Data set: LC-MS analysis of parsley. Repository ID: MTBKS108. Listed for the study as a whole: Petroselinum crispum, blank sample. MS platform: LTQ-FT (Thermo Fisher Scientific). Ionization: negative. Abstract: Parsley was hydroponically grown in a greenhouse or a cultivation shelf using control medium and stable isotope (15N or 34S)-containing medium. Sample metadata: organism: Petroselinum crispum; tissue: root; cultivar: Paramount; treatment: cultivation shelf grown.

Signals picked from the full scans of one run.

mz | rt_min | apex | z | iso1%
434.8130 | 11.35 | 3.8e4 | - | -
483.7248 | 11.35 | 3.7e4 | - | -
1354.0197 | 11.35 | 3.7e4 | - | -
615.7973 | 11.35 | 3.4e4 | - | -
613.6960 | 11.35 | 3.4e4 | - | -
776.6242 | 11.35 | 3.0e4 | - | -
520.7181 | 11.35 | 2.9e4 | - | -
738.6676 | 11.35 | 2.8e4 | - | -
481.7810 | 11.35 | 2.7e4 | - | -
519.5900 | 11.35 | 2.6e4 | 2 | 71
450.5076 | 11.35 | 2.5e4 | - | -
502.5151 | 11.35 | 2.4e4 | - | -
876.6029 | 11.35 | 2.2e4 | - | -
425.2072 | 11.35 | 2.1e4 | - | -
310.8973 | 11.35 | 2.0e4 | - | -
516.2343 | 11.35 | 1.9e4 | - | -
559.8891 | 11.35 | 1.8e4 | - | -
564.2806 | 11.35 | 1.7e4 | - | -
860.6280 | 11.35 | 1.6e4 | - | -
519.9654 | 11.35 | 1.6e4 | - | -
263.2255 | 11.35 | 1.5e4 | - | -
450.2255 | 11.35 | 1.4e4 | - | -
1180.4199 | 11.35 | 1.4e4 | - | -
602.7355 | 11.38 | 6.0e4 | - | -
212.9210 | 11.38 | 5.5e4 | - | -
748.6498 | 11.38 | 5.1e4 | - | -
1060.4996 | 11.38 | 4.4e4 | - | -
518.4665 | 11.38 | 4.0e4 | - | -
1028.5067 | 11.38 | 3.5e4 | - | -
976.5368 | 11.38 | 3.3e4 | - | -
1381.8460 | 11.38 | 3.1e4 | - | -
810.6100 | 11.38 | 2.8e4 | - | -
518.0932 | 11.38 | 2.6e4 | - | -
1110.4720 | 11.38 | 2.5e4 | - | -
1142.4637 | 11.38 | 2.3e4 | - | -
502.5018 | 11.38 | 2.2e4 | - | -
554.7319 | 11.38 | 2.2e4 | - | -
1144.4580 | 11.38 | 2.1e4 | - | -
368.5058 | 11.38 | 2.1e4 | - | -
517.3480 | 11.38 | 1.9e4 | - | -
480.8152 | 11.38 | 1.8e4 | - | -
449.9441 | 11.38 | 1.8e4 | - | -
517.5966 | 11.38 | 1.8e4 | - | -
894.5705 | 11.38 | 1.8e4 | - | -
394.8587 | 11.38 | 1.7e4 | - | -
636.7233 | 11.38 | 1.7e4 | - | -
527.0759 | 11.38 | 1.7e4 | - | -
1062.5000 | 11.38 | 1.6e4 | - | -
1182.4165 | 11.38 | 1.5e4 | - | -
844.0950 | 11.38 | 1.4e4 | - | -
470.7707 | 11.38 | 1.3e4 | - | -
614.1707 | 11.41 | 5.0e4 | - | -
485.0346 | 11.41 | 4.7e4 | - | -
1122.3752 | 11.41 | 4.6e4 | - | -
690.9428 | 11.41 | 4.0e4 | - | -
549.7693 | 11.41 | 2.1e4 | - | -
768.6592 | 11.41 | 2.0e4 | - | -
345.4761 | 11.41 | 1.9e4 | - | -
745.5471 | 11.41 | 1.8e4 | - | -
749.4297 | 11.41 | 1.7e4 | - | -
1118.8830 | 11.41 | 1.6e4 | - | -
425.2000 | 11.41 | 1.4e4 | - | -
520.9696 | 11.44 | 1.6e4 | - | -
345.4839 | 11.44 | 1.4e4 | - | -
225.0616 | 11.51 | 4.1e4 | - | -
312.0932 | 11.58 | 1.9e4 | - | -
303.0235 | 11.61 | 3.9e4 | - | -
269.0513 | 11.61 | 3.2e4 | - | -
245.0428 | 11.61 | 2.7e4 | - | -
259.9814 | 11.61 | 2.2e4 | - | -
474.0167 | 11.61 | 2.1e4 | - | -
488.1257 | 11.64 | 4.0e4 | - | -
526.0815 | 11.64 | 3.5e4 | - | -
445.0833 | 11.64 | 3.3e4 | - | -
483.0390 | 11.64 | 2.3e4 | - | -
645.0920 | 11.64 | 1.6e4 | - | -
654.0327 | 11.64 | 1.4e4 | - | -
474.1458 | 11.64 | 1.3e4 | - | -
601.1383 | 11.67 | 2.7e4 | - | -
277.1152 | 11.67 | 2.5e4 | - | -
316.0550 | 11.67 | 2.0e4 | - | -
607.1364 | 11.67 | 1.7e4 | - | -
453.0553 | 11.67 | 1.5e4 | - | -
711.1832 | 11.67 | 1.5e4 | - | -
243.0388 | 11.70 | 4.3e4 | - | -
615.1172 | 11.70 | 3.8e4 | - | -
235.0572 | 11.70 | 3.5e4 | - | -
453.0647 | 11.70 | 3.2e4 | - | -
145.0614 | 11.70 | 2.9e4 | - | -
278.0991 | 11.70 | 2.2e4 | - | -
434.0375 | 11.70 | 1.9e4 | - | -
653.0724 | 11.70 | 1.5e4 | - | -
539.1132 | 11.70 | 1.3e4 | - | -
501.1570 | 11.73 | 3.2e4 | - | -
280.9943 | 11.76 | 1.3e4 | - | -
778.3241 | 11.79 | 2.0e4 | - | -
1070.4635 | 11.79 | 1.4e4 | 2 | 89
487.1779 | 11.82 | 4.7e4 | 1 | 24
729.3366 | 11.82 | 2.0e4 | - | -
191.0671 | 11.82 | 1.9e4 | - | -
